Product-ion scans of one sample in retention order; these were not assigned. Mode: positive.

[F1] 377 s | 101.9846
strong, over 30%: 56.9655 / 79.0184
medium, 10 to 30%: 70.0132 / 88.0236

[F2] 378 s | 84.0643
strong, over 30%: 56.0502
weak, up to 10%: 67.0550 / 70.9102

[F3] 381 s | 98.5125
strong, over 30%: 56.9655
weak, up to 10%: 56.0500 / 57.0453 / 70.0658 / 70.9871 / 70.9906

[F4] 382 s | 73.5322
strong, over 30%: 56.0502 / 57.0343
medium, 10 to 30%: 67.8646

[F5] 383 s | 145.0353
strong, over 30%: 122.0193
medium, 10 to 30%: 62.9297 / 97.0080 / 121.9662 / 145.0351
weak, up to 10%: 60.9871 / 78.9975 / 84.9599 / 99.0036 / 103.9559 / 104.0089 / 120.0237 / 140.0302

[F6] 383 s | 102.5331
strong, over 30%: 56.9655 / 79.0184
medium, 10 to 30%: 88.0237
weak, up to 10%: 63.0655 / 70.0132 / 87.8961

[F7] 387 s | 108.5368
strong, over 30%: 67.0548 / 86.0068
medium, 10 to 30%: 56.9655 / 77.0016
weak, up to 10%: 95.0117 / 96.9791

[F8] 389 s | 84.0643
strong, over 30%: 56.0502
weak, up to 10%: 67.0546

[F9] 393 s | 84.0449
strong, over 30%: 84.0448
medium, 10 to 30%: 56.0502

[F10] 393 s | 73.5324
strong, over 30%: 56.0502 / 57.0342
medium, 10 to 30%: 57.4271 / 61.7145

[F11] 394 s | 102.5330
strong, over 30%: 56.9655 / 79.0183
medium, 10 to 30%: 70.0130 / 88.0235
weak, up to 10%: 58.9615 / 70.9753 / 71.0171 / 86.9278 / 94.9321

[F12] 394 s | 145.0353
strong, over 30%: 122.0193
medium, 10 to 30%: 62.9297 / 97.0079 / 121.9662 / 145.0352
weak, up to 10%: 60.9872 / 78.9976 / 84.9604 / 103.9558 / 104.0087 / 120.0237 / 140.0298

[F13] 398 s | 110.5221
strong, over 30%: 87.0044
medium, 10 to 30%: 56.9655 / 88.0045 / 88.0235 / 96.0097
weak, up to 10%: 60.0450 / 69.0453 / 72.9376 / 77.9992 / 79.0183 / 83.0608 / 90.9481 / 93.0454 / 97.0099 / 97.0288 / 99.0137 / 108.9586

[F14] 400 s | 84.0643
strong, over 30%: 56.0503
weak, up to 10%: 74.0099

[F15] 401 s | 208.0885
strong, over 30%: 84.9601
medium, 10 to 30%: 102.9705 / 125.9862 / 143.9967
weak, up to 10%: 56.9655 / 91.0544 / 120.9809 / 162.0074 / 167.0127 / 174.9845 / 176.0672 / 184.9689

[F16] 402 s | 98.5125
strong, over 30%: 56.9655
weak, up to 10%: 57.0454 / 58.0121 / 60.9496 / 70.0657 / 70.9910 / 78.0927

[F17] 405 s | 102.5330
strong, over 30%: 56.9655 / 79.0183
medium, 10 to 30%: 88.0235
weak, up to 10%: 70.0133 / 70.9760

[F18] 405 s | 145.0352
strong, over 30%: 121.9663 / 122.0194
medium, 10 to 30%: 62.9297 / 145.0351
weak, up to 10%: 60.9871 / 78.9975 / 84.9603 / 97.0079 / 99.0034 / 103.9559 / 104.0090 / 120.0237 / 140.0300

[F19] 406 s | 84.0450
strong, over 30%: 84.0448
medium, 10 to 30%: 56.0502

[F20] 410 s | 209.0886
strong, over 30%: 84.9601
medium, 10 to 30%: 85.9635 / 102.9705 / 125.9864 / 143.9967
weak, up to 10%: 55.0551 / 56.9656 / 57.0706 / 83.0862 / 85.1014 / 95.0859 / 103.9742 / 111.0802 / 120.9809 / 121.1018 / 144.9998 / 153.1278 / 167.0132

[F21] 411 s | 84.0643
strong, over 30%: 56.0502
medium, 10 to 30%: 70.0852 / 70.0891

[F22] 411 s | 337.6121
strong, over 30%: 243.1012
weak, up to 10%: 56.9655 / 69.9232 / 91.0545 / 127.0363 / 131.0492 / 165.0205 / 183.0805 / 221.0123 / 227.0693 / 239.0232 / 244.1043 / 257.0324 / 276.0716 / 285.0429 / 285.0776 / 309.0417 / 327.0532

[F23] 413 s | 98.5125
strong, over 30%: 56.9655
weak, up to 10%: 57.0455 / 70.0658 / 89.9146

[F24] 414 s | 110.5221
strong, over 30%: 87.0045
medium, 10 to 30%: 77.9993 / 88.0046 / 88.0236 / 96.0097 / 97.0099
weak, up to 10%: 56.9655 / 60.0452 / 68.9935 / 69.0454 / 70.0036 / 72.9376 / 79.0183 / 83.0610 / 90.9480 / 97.0286 / 99.0139 / 108.9586

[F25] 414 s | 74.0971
strong, over 30%: 74.0970
medium, 10 to 30%: 56.0502
weak, up to 10%: 57.0342 / 57.0707

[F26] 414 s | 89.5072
strong, over 30%: 72.0814
medium, 10 to 30%: 61.0291 / 72.0450
weak, up to 10%: 71.0690

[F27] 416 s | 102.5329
strong, over 30%: 56.9655 / 79.0184
medium, 10 to 30%: 70.0131 / 88.0235
weak, up to 10%: 70.9736 / 70.9769

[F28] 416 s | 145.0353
strong, over 30%: 121.9662 / 122.0193
medium, 10 to 30%: 62.9297 / 145.0352
weak, up to 10%: 56.9655 / 60.9872 / 78.9975 / 80.9402 / 84.9600 / 97.0078 / 103.9557 / 104.0087 / 120.0234 / 140.0295

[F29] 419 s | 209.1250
strong, over 30%: 84.9601
medium, 10 to 30%: 56.9655 / 85.9635 / 102.9705 / 125.9861 / 143.9966
weak, up to 10%: 55.0549 / 57.0705 / 69.0705 / 81.0703 / 93.0702 / 95.0857 / 126.9896 / 128.0486 / 144.9998 / 167.0131 / 177.1035 / 186.1087

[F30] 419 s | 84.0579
strong, over 30%: 56.0502 / 84.0560
weak, up to 10%: 70.9200 / 70.9235

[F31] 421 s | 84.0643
strong, over 30%: 56.0502
weak, up to 10%: 50.9787 / 57.9904 / 71.0821

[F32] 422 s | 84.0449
strong, over 30%: 84.0449
medium, 10 to 30%: 56.0502

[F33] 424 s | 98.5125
strong, over 30%: 56.9655
weak, up to 10%: 56.0502 / 57.0454 / 70.0657 / 70.9909 / 71.0607 / 81.0704

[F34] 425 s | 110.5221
strong, over 30%: 87.0044
medium, 10 to 30%: 77.9992 / 88.0046 / 88.0236 / 96.0097 / 97.0098
weak, up to 10%: 56.9655 / 60.0451 / 68.9938 / 69.0453 / 70.0658 / 72.9376 / 79.0184 / 83.0607 / 90.9480 / 97.0289 / 99.0139 / 106.0150

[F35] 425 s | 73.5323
strong, over 30%: 56.0502 / 57.0342

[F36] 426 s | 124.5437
strong, over 30%: 83.0608
medium, 10 to 30%: 84.0449 / 84.0561 / 107.0605

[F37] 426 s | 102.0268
strong, over 30%: 56.9655 / 79.0183
medium, 10 to 30%: 70.0131 / 88.0235

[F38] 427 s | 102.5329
strong, over 30%: 56.9655 / 79.0183
medium, 10 to 30%: 70.0132 / 88.0235
weak, up to 10%: 70.9762 / 91.0278

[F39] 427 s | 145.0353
strong, over 30%: 62.9296 / 121.9662 / 122.0193 / 145.0349
medium, 10 to 30%: 97.0079 / 103.9558
weak, up to 10%: 60.9871 / 78.9977 / 84.9602 / 104.0089 / 120.0236 / 140.0302

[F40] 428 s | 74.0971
strong, over 30%: 74.0970
medium, 10 to 30%: 56.0502
weak, up to 10%: 57.0342 / 57.0705

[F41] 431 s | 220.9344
strong, over 30%: 90.9770
medium, 10 to 30%: 174.9848
weak, up to 10%: 56.9656 / 57.0706 / 107.0858 / 198.0007

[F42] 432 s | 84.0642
strong, over 30%: 56.0501

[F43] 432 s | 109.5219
strong, over 30%: 87.0044
medium, 10 to 30%: 77.9992
weak, up to 10%: 69.0453 / 72.9376 / 86.0068 / 90.9480 / 93.0451 / 96.0096 / 98.0140

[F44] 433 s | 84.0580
strong, over 30%: 56.0502 / 84.0559
medium, 10 to 30%: 70.0732
weak, up to 10%: 58.9310 / 70.0692

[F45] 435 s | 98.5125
strong, over 30%: 56.9655
weak, up to 10%: 57.0454 / 70.0657

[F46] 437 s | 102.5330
strong, over 30%: 56.9655
medium, 10 to 30%: 79.0183 / 88.0235
weak, up to 10%: 54.9749 / 70.0132 / 70.9946 / 70.9978

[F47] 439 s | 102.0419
strong, over 30%: 56.9655 / 79.0184
medium, 10 to 30%: 70.0131 / 88.0236
weak, up to 10%: 70.0739 / 70.0781

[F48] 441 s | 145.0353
strong, over 30%: 62.9297 / 121.9662 / 122.0193
medium, 10 to 30%: 97.0078 / 103.9558 / 145.0352
weak, up to 10%: 78.9975 / 84.9601

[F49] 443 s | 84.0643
strong, over 30%: 56.0502
weak, up to 10%: 60.0160

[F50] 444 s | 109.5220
strong, over 30%: 87.0044
medium, 10 to 30%: 77.9992 / 96.0097
weak, up to 10%: 67.0550 / 68.9941 / 69.0453 / 72.9376 / 86.0068 / 90.9480 / 98.0140

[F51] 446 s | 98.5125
strong, over 30%: 56.9655
medium, 10 to 30%: 57.0454
weak, up to 10%: 56.0502 / 70.0657 / 77.9292 / 78.0679

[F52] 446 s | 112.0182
strong, over 30%: 89.0023 / 98.0074
medium, 10 to 30%: 56.9655 / 77.0133 / 112.0182
weak, up to 10%: 68.0080 / 70.0657 / 79.9970 / 86.0185 / 88.0046

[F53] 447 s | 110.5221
strong, over 30%: 87.0044
medium, 10 to 30%: 77.9992 / 88.0046 / 96.0096 / 97.0097
weak, up to 10%: 56.9654 / 60.0451 / 69.0452 / 70.0405 / 70.0657 / 72.9375 / 78.9992 / 79.0184 / 83.0608 / 88.0232 / 90.9481 / 93.0450 / 99.0140

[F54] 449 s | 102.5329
strong, over 30%: 56.9655 / 79.0183
medium, 10 to 30%: 70.0132 / 88.0236
weak, up to 10%: 71.0539

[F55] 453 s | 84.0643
strong, over 30%: 56.0502
weak, up to 10%: 70.0540

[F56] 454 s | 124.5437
strong, over 30%: 83.0608
medium, 10 to 30%: 84.0449 / 84.0562 / 107.0605

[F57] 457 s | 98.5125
strong, over 30%: 56.9655
medium, 10 to 30%: 57.0455 / 70.0268 / 70.0307
weak, up to 10%: 56.0504 / 87.9782

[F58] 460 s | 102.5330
strong, over 30%: 56.9655 / 79.0184
medium, 10 to 30%: 70.0132 / 88.0236
weak, up to 10%: 54.9907

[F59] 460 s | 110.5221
strong, over 30%: 87.0045 / 88.0046
medium, 10 to 30%: 77.9993 / 96.0096 / 97.0098
weak, up to 10%: 55.9352 / 56.9655 / 60.0451 / 69.0453 / 70.0658 / 72.9377 / 78.9992 / 79.0185 / 83.0609 / 90.9482 / 93.0452 / 99.0139 / 108.9588

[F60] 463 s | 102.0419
strong, over 30%: 56.9655 / 79.0184
medium, 10 to 30%: 70.0131 / 88.0235

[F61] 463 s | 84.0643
strong, over 30%: 56.0502

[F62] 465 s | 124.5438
strong, over 30%: 83.0608 / 107.0605
medium, 10 to 30%: 84.0449 / 84.0562

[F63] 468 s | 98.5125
strong, over 30%: 56.9655 / 57.0454
medium, 10 to 30%: 70.0656
weak, up to 10%: 55.0550

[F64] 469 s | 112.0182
strong, over 30%: 89.0023 / 98.0075
medium, 10 to 30%: 112.0182
weak, up to 10%: 50.0575 / 56.9655 / 69.0705 / 77.0130 / 79.9972 / 84.0813 / 86.9590 / 97.0100 / 107.0126

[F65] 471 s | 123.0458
strong, over 30%: 56.9654 / 79.0185 / 80.0499 / 88.0235
medium, 10 to 30%: 100.0248

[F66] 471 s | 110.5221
strong, over 30%: 87.0045 / 88.0046 / 97.0098
medium, 10 to 30%: 69.0453 / 77.9993 / 99.0140
weak, up to 10%: 55.9351 / 56.9655 / 60.0451 / 70.0406 / 70.0658 / 72.9376 / 78.9996 / 83.0608 / 90.9480 / 93.0454 / 96.0096 / 106.0152

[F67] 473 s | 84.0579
strong, over 30%: 56.0501 / 84.0560
weak, up to 10%: 72.9787

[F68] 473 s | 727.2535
strong, over 30%: 137.0596 / 451.1529 / 483.1796
medium, 10 to 30%: 105.0338 / 161.0596 / 199.0751 / 289.0854 / 321.1125 / 322.1190 / 419.1256 / 436.1291
weak, up to 10%: 105.0702 / 122.0364 / 261.0900 / 265.0862 / 297.1123 / 307.0939 / 391.1316

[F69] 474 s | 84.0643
strong, over 30%: 56.0502
weak, up to 10%: 55.0833

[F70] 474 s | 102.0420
strong, over 30%: 56.9655 / 79.0184
medium, 10 to 30%: 70.0132 / 88.0236
weak, up to 10%: 85.0293

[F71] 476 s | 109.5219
strong, over 30%: 87.0044
medium, 10 to 30%: 77.9992 / 96.0097
weak, up to 10%: 68.0501 / 69.0453 / 72.9376 / 74.9982 / 86.0068 / 90.9480 / 93.0452 / 98.0139

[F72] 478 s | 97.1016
strong, over 30%: 55.0550 / 56.0502
medium, 10 to 30%: 69.0454 / 70.0655

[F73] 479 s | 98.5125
strong, over 30%: 56.9655 / 57.0455 / 70.9964
medium, 10 to 30%: 70.0657

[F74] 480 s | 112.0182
strong, over 30%: 89.0024 / 98.0076
medium, 10 to 30%: 112.0182
weak, up to 10%: 79.9972 / 88.0046 / 100.0117 / 101.0117 / 107.0128

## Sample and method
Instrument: Q Exactive Plus
Extract: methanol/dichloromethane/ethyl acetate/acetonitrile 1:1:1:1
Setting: city: Ladera Ranch
Material: backyard soil
Method: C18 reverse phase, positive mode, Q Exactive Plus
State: CA
Title: Universtiy of Oklahoma USA soils 2019
